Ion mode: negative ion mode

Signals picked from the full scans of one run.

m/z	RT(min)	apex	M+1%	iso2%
116.926	2.74	2.4e1	-	-
477.014	2.77	9.1e0	-	-
358.023	2.77	5.8e1	-	-
236.973	2.77	1.5e1	-	-
121.028	2.77	1.0e1	-	-
103.920	2.77	9.1e0	-	-
658.100	2.79	1.3e1	-	-
162.982	2.81	1.0e1	-	-
383.944	2.83	3.8e1	-	-
359.016	2.83	2.3e1	-	-
555.168	2.85	4.6e1	-	-
116.925	2.85	2.2e1	-	-
183.011	2.85	1.9e1	-	-
132.863	2.85	8.1e0	-	-
170.831	2.85	7.1e0	-	-
134.863	2.85	7.1e0	-	-
578.016	2.86	1.5e1	-	-
414.084	2.87	4.6e1	-	-
103.918	2.87	8.1e0	-	-
576.990	2.88	4.5e1	-	-
115.913	2.88	5.1e0	-	-
134.869	2.88	9.3e0	-	-
146.934	2.89	7.1e0	-	-
611.144	2.90	2.6e1	-	-
102.947	2.90	1.8e1	-	-
223.056	2.92	3.8e1	-	-
600.067	2.92	3.7e1	-	-
137.007	2.93	5.5e1	-	-
183.011	2.93	1.8e1	-	-
121.028	2.94	1.2e1	-	-
472.141	2.99	5.8e1	-	-
360.027	3.00	9.1e0	-	-
371.094	3.01	2.5e1	-	-
253.914	3.01	1.1e1	-	-
170.832	3.03	8.1e0	-	-
429.134	3.04	1.9e1	-	-
223.065	3.05	3.6e1	-	-
160.881	3.06	6.1e0	-	-
102.948	3.07	1.5e1	-	-
223.061	3.08	1.8e1	-	-
